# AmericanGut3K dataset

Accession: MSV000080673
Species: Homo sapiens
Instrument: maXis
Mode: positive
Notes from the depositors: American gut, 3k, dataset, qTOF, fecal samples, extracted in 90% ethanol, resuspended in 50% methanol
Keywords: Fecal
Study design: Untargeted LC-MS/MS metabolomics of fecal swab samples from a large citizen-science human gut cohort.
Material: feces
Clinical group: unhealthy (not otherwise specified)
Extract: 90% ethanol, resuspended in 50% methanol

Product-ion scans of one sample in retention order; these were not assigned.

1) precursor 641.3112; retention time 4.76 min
89.0574 = 0.423
102.0679 = 0.299
123.0901 = 0.131
124.0810 = 0.254
133.0853 = 0.842
134.0867 = 0.141
146.0901 = 0.168
155.0993 = 0.351
177.1089 = 0.828
204.0836 = 0.155
212.1311 = 0.134
221.1397 = 0.189
243.1423 = 0.234
255.1507 = 0.144
285.1237 = 0.186
287.1433 = 0.161
301.1526 = 1.000
302.1539 = 0.196
309.2126 = 0.137
401.1685 = 0.127
411.1642 = 0.127
429.1607 = 0.340
430.1815 = 0.192
516.2381 = 0.612
517.2322 = 0.172
602.0113 = 0.148
639.3015 = 0.206
641.3162 = 0.969

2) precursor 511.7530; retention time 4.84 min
109.1017 = 0.050
119.0861 = 0.028
124.9902 = 0.043
135.1143 = 0.089
145.1004 = 0.047
159.1126 = 0.037
191.1832 = 0.036
201.0061 = 0.036
219.1696 = 0.032
233.1965 = 0.029
237.0297 = 0.040
239.0291 = 0.040
261.0312 = 0.047
279.0381 = 0.096
293.0181 = 0.043
335.0309 = 0.053
425.0877 = 0.054
481.0877 = 0.095
483.0883 = 0.031
491.2414 = 0.103
491.4961 = 0.030
491.7408 = 0.113
500.1835 = 0.061
500.2460 = 1.000
500.7498 = 0.438
501.2493 = 0.194
501.7551 = 0.075
502.2572 = 0.069

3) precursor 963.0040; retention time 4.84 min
85.0269 = 0.066
129.0544 = 0.089
175.1396 = 0.058
181.0085 = 0.072
185.0434 = 0.096
199.0215 = 0.065
217.0295 = 0.057
299.0772 = 0.091
331.1006 = 0.511
332.1108 = 0.072
379.0816 = 0.063
391.1183 = 0.075
415.1126 = 0.068
427.1266 = 0.193
428.1281 = 0.093
445.1335 = 0.333
446.1300 = 0.073
447.1359 = 0.067
481.3696 = 0.090
489.1215 = 0.158
507.1310 = 1.000
508.1350 = 0.213
509.1346 = 0.076
525.1447 = 0.097
835.4169 = 0.061
853.4189 = 0.058
889.4758 = 0.060
963.0038 = 0.343

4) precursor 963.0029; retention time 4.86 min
91.1047 = 0.060
129.0536 = 0.090
147.0610 = 0.061
159.1182 = 0.071
161.1318 = 0.071
181.0111 = 0.149
185.0448 = 0.161
199.0201 = 0.153
299.0778 = 0.158
331.1040 = 0.428
332.0901 = 0.073
349.1181 = 0.085
415.1224 = 0.095
445.1307 = 0.529
446.1367 = 0.106
481.1935 = 0.068
481.3633 = 0.103
489.1218 = 0.247
500.2392 = 0.068
507.1355 = 1.000
508.1331 = 0.380
509.1341 = 0.068
525.1454 = 0.143
633.3640 = 0.063
657.3839 = 0.085
889.5152 = 0.065
915.2234 = 0.061
963.0125 = 0.305

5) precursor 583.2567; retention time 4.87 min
113.0564 = 0.055
123.1269 = 0.065
133.0854 = 0.100
159.0875 = 0.051
181.1559 = 0.053
209.1071 = 0.098
221.1293 = 0.055
238.1060 = 0.067
253.0751 = 0.048
254.1414 = 0.051
269.1270 = 0.079
270.1273 = 0.081
283.8288 = 0.070
297.1244 = 0.523
298.1275 = 0.103
299.1368 = 0.101
325.1357 = 0.076
369.6683 = 0.078
416.1784 = 0.050
423.3729 = 0.050
433.1718 = 0.064
433.2917 = 0.056
457.3269 = 0.053
490.2323 = 0.062
523.2386 = 0.089
529.1074 = 0.053
548.2989 = 0.056
583.2569 = 1.000

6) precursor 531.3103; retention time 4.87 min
86.0294 = 0.078
129.0665 = 0.070
130.0515 = 0.064
149.0965 = 0.120
149.1284 = 0.091
166.0905 = 0.078
167.0946 = 0.080
207.1729 = 0.099
218.1145 = 0.083
255.1525 = 0.072
281.0688 = 0.080
309.2043 = 0.150
351.2081 = 0.064
362.1335 = 0.070
374.1746 = 0.075
383.1893 = 0.086
397.2178 = 0.061
406.1719 = 0.061
425.1895 = 0.072
471.1830 = 0.072
477.2066 = 0.067
500.7466 = 0.061
511.3606 = 0.083
525.5417 = 0.067
529.2206 = 0.083
529.2530 = 0.102
529.2988 = 0.305
531.3094 = 1.000

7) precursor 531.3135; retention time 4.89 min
80.0534 = 0.043
84.9112 = 0.041
85.0282 = 0.069
85.0463 = 0.043
140.0639 = 0.059
144.1000 = 0.087
149.1299 = 0.072
161.1337 = 0.037
182.1895 = 0.050
215.1268 = 0.090
221.1361 = 0.052
231.1444 = 0.085
277.2138 = 0.037
282.1808 = 0.056
309.1989 = 0.172
324.1273 = 0.041
328.1614 = 0.046
334.2358 = 0.041
352.2021 = 0.063
390.2626 = 0.047
397.1873 = 0.037
401.3489 = 0.041
467.1119 = 0.049
471.1552 = 0.038
528.2281 = 0.053
529.2903 = 0.168
529.3361 = 0.047
531.3058 = 1.000

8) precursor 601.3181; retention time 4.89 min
97.0625 = 0.055
102.0666 = 0.079
130.0635 = 0.083
142.9400 = 0.104
157.0844 = 0.072
191.1042 = 0.059
209.9462 = 0.059
253.1396 = 0.068
261.1959 = 0.059
285.8531 = 0.057
299.1354 = 0.057
312.0318 = 0.055
315.1560 = 0.072
345.6544 = 0.070
345.8221 = 0.115
357.9416 = 0.057
379.1459 = 0.055
383.2071 = 0.064
425.2714 = 0.087
436.1456 = 0.070
503.0484 = 0.059
543.3026 = 0.059
559.1988 = 0.068
562.1919 = 0.057
563.3553 = 0.085
584.1401 = 0.081
599.2792 = 0.087
601.3199 = 1.000

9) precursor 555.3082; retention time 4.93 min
91.0515 = 0.091
117.0930 = 0.091
120.1014 = 0.097
122.1018 = 0.071
144.1021 = 0.188
148.1207 = 0.085
157.0496 = 0.202
163.1269 = 0.091
183.0653 = 0.182
189.1643 = 0.142
195.0859 = 0.080
199.1170 = 0.077
204.1227 = 0.122
215.1677 = 0.088
217.2089 = 0.091
308.9903 = 0.080
333.2046 = 0.197
374.2126 = 0.151
378.2696 = 0.114
393.0933 = 0.117
398.7105 = 0.097
433.2570 = 0.080
506.7549 = 0.077
535.9622 = 0.074
546.7288 = 0.117
552.2957 = 0.077
553.3002 = 0.188
555.3094 = 1.000

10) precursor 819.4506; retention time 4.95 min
131.0837 = 0.015
159.0285 = 0.019
185.0407 = 0.017
189.0115 = 0.022
203.0571 = 0.024
217.0404 = 0.022
229.2003 = 0.012
232.1253 = 0.019
259.1596 = 0.018
269.0641 = 0.067
270.0654 = 0.013
281.0658 = 0.033
299.0724 = 0.028
304.1682 = 0.017
343.0630 = 0.038
344.0891 = 0.015
361.0735 = 0.206
362.0802 = 0.055
379.0817 = 0.018
481.3632 = 0.018
495.1470 = 0.016
499.5139 = 0.016
590.8178 = 0.013
595.3186 = 0.013
670.9940 = 0.014
733.2999 = 0.017
816.9408 = 0.013
819.4527 = 1.000

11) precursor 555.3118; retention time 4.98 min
79.0505 = 0.050
85.0297 = 0.095
95.0830 = 0.050
106.0665 = 0.050
119.0789 = 0.061
130.0886 = 0.090
144.1018 = 0.050
161.1372 = 0.057
164.0412 = 0.057
177.1119 = 0.084
190.1712 = 0.059
254.0814 = 0.048
255.2254 = 0.048
324.1404 = 0.076
329.1945 = 0.048
333.1958 = 0.092
364.7174 = 0.082
409.1761 = 0.052
426.2828 = 0.061
461.2878 = 0.078
483.5079 = 0.053
484.2436 = 0.067
491.9948 = 0.053
497.2308 = 0.067
520.2106 = 0.053
532.2206 = 0.053
536.3424 = 0.078
555.3109 = 1.000

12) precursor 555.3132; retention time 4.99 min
85.0274 = 0.064
86.0259 = 0.066
95.0853 = 0.064
115.0755 = 0.043
130.0479 = 0.038
133.0636 = 0.048
135.0810 = 0.056
136.0434 = 0.040
164.9210 = 0.072
175.1454 = 0.042
238.9712 = 0.042
259.1575 = 0.040
333.2029 = 0.054
354.0994 = 0.050
384.1741 = 0.040
394.2986 = 0.078
399.0788 = 0.040
428.1398 = 0.061
436.2575 = 0.059
494.2163 = 0.043
494.2641 = 0.040
513.7939 = 0.061
524.2919 = 0.059
538.2933 = 0.043
540.2136 = 0.045
553.1964 = 0.043
553.2718 = 0.054
555.3130 = 1.000

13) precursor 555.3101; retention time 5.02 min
80.0284 = 0.040
85.0305 = 0.106
111.1134 = 0.036
117.0971 = 0.038
121.1032 = 0.049
124.0733 = 0.041
143.0765 = 0.041
155.1428 = 0.036
183.0444 = 0.038
189.1628 = 0.117
199.1319 = 0.036
226.9659 = 0.046
266.0910 = 0.036
274.1119 = 0.076
323.0276 = 0.066
324.1416 = 0.044
329.8486 = 0.046
433.2247 = 0.040
437.0058 = 0.054
446.1546 = 0.043
489.3001 = 0.041
495.2459 = 0.038
512.5613 = 0.046
518.7875 = 0.038
538.3762 = 0.040
553.2648 = 0.092
553.3097 = 0.051
555.3101 = 1.000

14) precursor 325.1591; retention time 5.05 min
87.0994 = 0.304
98.9823 = 0.209
111.0427 = 0.183
116.0675 = 0.243
119.0825 = 0.174
123.1116 = 0.217
127.0699 = 0.209
147.1168 = 0.470
152.0282 = 0.287
153.0558 = 0.174
163.0555 = 0.226
168.0766 = 0.322
174.9939 = 0.513
179.0780 = 0.200
183.1230 = 0.174
185.1540 = 0.226
193.0072 = 0.209
195.0933 = 0.156
202.1058 = 0.270
216.1838 = 0.217
223.1748 = 0.270
234.8206 = 0.270
239.0758 = 0.139
251.0004 = 0.139
255.1087 = 0.148
264.1633 = 0.235
305.1676 = 0.156
323.1798 = 1.000

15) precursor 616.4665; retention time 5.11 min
212.9134 = 0.314
227.9255 = 0.456
228.9086 = 0.409
232.9206 = 0.257
243.9409 = 0.595
244.9327 = 0.287
245.9370 = 0.476
247.9306 = 0.669
248.9128 = 0.416
254.9243 = 0.331
269.9359 = 0.646
274.9330 = 0.284
285.9513 = 0.250
287.9497 = 0.652
289.9398 = 0.365
309.9512 = 0.348
311.9498 = 0.378
331.9531 = 0.530
349.9672 = 0.473
351.9576 = 0.260
393.9693 = 0.378
395.9583 = 0.270
413.9756 = 0.406
455.9865 = 0.392
475.9944 = 0.635
540.0051 = 1.000
558.0204 = 0.480
616.4752 = 0.537

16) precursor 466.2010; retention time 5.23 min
126.0190 = 0.065
145.1011 = 0.079
147.1140 = 0.109
160.0408 = 0.068
161.0721 = 0.071
187.0168 = 0.071
218.0980 = 0.079
235.0787 = 0.062
258.0950 = 0.084
263.0739 = 0.065
276.0811 = 0.079
278.1344 = 0.171
306.1327 = 0.109
309.2154 = 0.065
329.6748 = 0.079
342.1225 = 0.065
357.1292 = 0.084
362.1507 = 0.071
376.0869 = 0.073
378.0585 = 0.079
409.1510 = 0.079
410.1912 = 0.065
414.1552 = 0.065
420.1478 = 0.073
424.1687 = 0.068
447.1489 = 0.068
457.6992 = 0.079
466.2021 = 1.000

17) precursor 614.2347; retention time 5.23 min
97.0966 = 0.109
168.1022 = 0.113
176.1271 = 0.132
266.7170 = 0.121
273.1638 = 0.117
319.1733 = 0.109
357.1404 = 0.132
400.1328 = 0.125
405.1006 = 0.125
423.1162 = 0.253
424.1261 = 0.132
435.1273 = 0.136
437.1634 = 0.109
444.1268 = 0.117
462.1341 = 0.436
463.1324 = 0.218
465.2235 = 0.140
472.1411 = 0.261
478.1988 = 0.463
479.2027 = 0.222
527.1713 = 0.280
570.1761 = 1.000
571.1827 = 0.420
571.2515 = 0.163
572.4685 = 0.132
596.0688 = 0.128
611.2759 = 0.132
614.2369 = 0.498

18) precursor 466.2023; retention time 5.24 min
99.0784 = 0.087
118.9823 = 0.149
140.0317 = 0.099
159.1184 = 0.096
191.1439 = 0.099
207.0639 = 0.087
221.1439 = 0.090
250.0997 = 0.125
251.0623 = 0.072
263.1053 = 0.119
266.1968 = 0.087
276.0764 = 0.113
276.0916 = 0.122
276.1182 = 0.134
277.1156 = 0.078
288.1212 = 0.110
291.1345 = 0.078
302.0973 = 0.140
304.1102 = 0.075
306.1328 = 0.122
308.1403 = 0.090
372.1293 = 0.128
391.1443 = 0.149
409.1511 = 0.155
410.1815 = 0.075
414.1745 = 0.084
415.1135 = 0.093
466.1964 = 1.000

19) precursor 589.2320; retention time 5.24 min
109.0440 = 0.202
123.0259 = 0.189
135.1189 = 0.094
144.1031 = 0.100
171.0802 = 0.105
176.0693 = 0.113
185.0804 = 0.084
190.1274 = 0.089
252.1188 = 0.135
292.0774 = 0.248
292.1098 = 0.121
294.1297 = 0.323
306.1247 = 0.086
308.1431 = 0.426
309.1499 = 0.113
319.1783 = 0.132
419.2040 = 0.086
420.2133 = 0.094
438.2079 = 0.237
548.9805 = 0.094
555.2278 = 0.253
573.2388 = 1.000
574.2363 = 0.251
586.0475 = 0.175
586.3224 = 0.172
586.7659 = 0.089
587.3228 = 0.111
589.2324 = 0.917

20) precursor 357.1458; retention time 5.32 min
135.0061 = 0.070
139.0356 = 0.080
145.0358 = 0.051
154.0046 = 0.039
187.0301 = 0.058
190.0724 = 0.073
191.0891 = 0.058
240.0880 = 0.048
257.1620 = 0.092
271.1620 = 0.073
311.0633 = 0.068
314.1972 = 0.119
331.1906 = 0.048
332.1961 = 0.044
333.0871 = 0.068
337.2494 = 0.039
341.2546 = 0.041
355.2510 = 0.061
357.1458 = 1.000

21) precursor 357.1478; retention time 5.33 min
86.1044 = 0.060
133.0975 = 0.055
170.0719 = 0.050
175.1476 = 0.047
264.1806 = 0.078
271.1515 = 0.073
280.2265 = 0.060
282.0031 = 0.073
283.0404 = 0.063
306.1093 = 0.044
332.2070 = 0.055
339.2215 = 0.136
349.2006 = 0.060
355.1425 = 0.055
355.2378 = 0.047
357.1448 = 1.000

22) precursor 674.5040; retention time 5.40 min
102.0679 = 0.121
115.0769 = 0.084
117.0933 = 0.207
131.0716 = 0.090
144.0789 = 0.164
159.1375 = 0.077
175.1340 = 0.115
211.1404 = 0.084
287.1755 = 0.170
343.1339 = 0.108
343.1699 = 0.074
350.2591 = 0.127
357.1502 = 0.189
358.1485 = 0.186
378.1261 = 0.090
380.1539 = 0.084
397.2122 = 0.111
406.1760 = 0.074
464.2873 = 0.099
508.1909 = 0.074
544.2546 = 0.093
575.2341 = 0.105
586.3191 = 0.074
610.3734 = 0.093
650.1957 = 0.071
657.4468 = 0.102
657.4905 = 0.118
674.5094 = 1.000

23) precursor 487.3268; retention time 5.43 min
101.0789 = 0.085
113.1337 = 0.102
131.0688 = 0.092
158.1108 = 0.085
162.1103 = 0.134
171.9553 = 0.092
184.1197 = 0.089
191.1693 = 0.082
213.0369 = 0.092
224.0914 = 0.089
241.0409 = 0.092
249.1753 = 0.085
253.1114 = 0.128
278.0187 = 0.102
380.0780 = 0.111
390.2509 = 0.082
396.7397 = 0.102
405.3004 = 0.131
412.2503 = 0.118
421.1350 = 0.210
442.1628 = 0.115
444.1446 = 0.134
445.2836 = 0.118
473.8759 = 0.161
484.7691 = 0.115
485.3011 = 0.128
485.3607 = 0.082
487.3216 = 1.000

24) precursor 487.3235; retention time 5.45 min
130.0704 = 0.093
133.0954 = 0.084
147.0796 = 0.078
155.0478 = 0.081
162.1126 = 0.081
171.1101 = 0.078
176.1512 = 0.093
212.8940 = 0.109
220.1054 = 0.081
226.1461 = 0.122
240.9817 = 0.100
311.1316 = 0.131
313.0898 = 0.100
319.2477 = 0.106
335.1312 = 0.103
368.1536 = 0.081
384.1279 = 0.106
419.1726 = 0.115
421.1327 = 0.131
427.0946 = 0.090
437.1842 = 0.109
442.1390 = 0.093
442.2281 = 0.109
444.0616 = 0.081
455.1646 = 0.118
479.2062 = 0.090
485.2720 = 0.168
487.3233 = 1.000

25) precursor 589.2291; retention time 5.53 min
102.0660 = 0.058
107.0450 = 0.093
109.0438 = 0.058
120.0423 = 0.049
130.9967 = 0.064
141.0549 = 0.151
165.1693 = 0.046
168.0772 = 0.050
185.0743 = 0.066
186.0911 = 0.046
198.1439 = 0.061
203.9906 = 0.077
222.0529 = 0.046
240.0825 = 0.046
279.1347 = 0.053
289.1210 = 0.050
294.1121 = 0.061
295.1535 = 0.057
318.6733 = 0.063
320.1050 = 0.046
323.1434 = 0.111
443.1703 = 0.047
454.1997 = 0.072
480.1800 = 0.053
546.8715 = 0.049
558.0287 = 0.061
587.3808 = 0.107
589.2343 = 1.000

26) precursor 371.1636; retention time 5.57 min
77.0057 = 0.053
89.0595 = 0.074
121.1017 = 0.070
185.0331 = 0.087
217.1944 = 0.074
285.9481 = 0.064
327.9542 = 0.090
328.1995 = 0.067
329.1896 = 0.053
346.2132 = 0.201
348.7468 = 0.060
353.2424 = 0.074
354.3242 = 0.100
355.2658 = 0.064
371.1593 = 1.000

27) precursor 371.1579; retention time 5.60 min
81.0716 = 0.579
105.0698 = 0.895
129.9419 = 0.763
132.0860 = 0.711
133.0993 = 1.000
151.1466 = 0.579
175.0874 = 0.895
181.0740 = 0.684
187.1166 = 0.974
193.1604 = 0.605
194.0334 = 0.737
208.9631 = 0.421
268.0864 = 0.474
268.1104 = 0.658
281.1796 = 0.631
288.9216 = 0.447
318.1383 = 0.737
318.8892 = 0.474
319.7047 = 0.737
329.1443 = 0.947
334.2360 = 0.526
348.1235 = 0.789
354.2844 = 0.500
369.2674 = 0.737

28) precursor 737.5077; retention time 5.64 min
83.0852 = 0.031
117.0854 = 0.028
130.0689 = 0.020
170.9432 = 0.026
183.1359 = 0.024
217.1430 = 0.020
228.1248 = 0.032
237.1599 = 0.021
248.0900 = 0.029
271.1664 = 0.029
297.2265 = 0.020
395.2517 = 0.021
439.1960 = 0.022
523.3464 = 0.029
550.3163 = 0.024
581.9658 = 0.021
582.6797 = 0.021
619.2595 = 0.040
641.2834 = 0.021
696.3511 = 0.028
707.2843 = 0.022
719.3124 = 0.021
733.3661 = 0.022
734.3550 = 0.041
734.5518 = 0.022
735.0103 = 0.021
735.3484 = 0.026
737.5036 = 1.000

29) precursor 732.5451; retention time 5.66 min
87.0447 = 0.079
99.0803 = 0.079
103.0752 = 0.079
117.0794 = 0.089
117.0953 = 0.136
165.0664 = 0.103
167.0789 = 0.079
175.1312 = 0.096
233.1724 = 0.093
237.1332 = 0.109
251.1045 = 0.086
255.1057 = 0.083
259.1922 = 0.106
260.0057 = 0.109
265.0215 = 0.086
342.9952 = 0.106
373.1268 = 0.172
401.1701 = 0.136
466.6573 = 0.099
499.7836 = 0.093
502.5679 = 0.122
506.2589 = 0.126
507.0664 = 0.089
589.3234 = 0.093
711.3729 = 0.086
717.5099 = 0.083
729.3122 = 0.132
732.5363 = 1.000

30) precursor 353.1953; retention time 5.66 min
79.0227 = 0.084
81.0704 = 0.117
85.0374 = 0.134
91.0521 = 0.091
95.0828 = 0.074
103.0704 = 0.094
109.0993 = 0.091
130.0631 = 0.081
132.0861 = 0.067
151.1505 = 0.188
153.1956 = 0.060
175.1373 = 0.091
178.0653 = 0.101
185.9293 = 0.087
206.9706 = 0.060
230.1503 = 0.101
251.1761 = 0.067
293.1710 = 0.366
313.1730 = 0.107
313.2926 = 0.094
331.3080 = 0.074
349.7911 = 0.074
350.9828 = 0.070
351.2821 = 0.057
353.1964 = 1.000
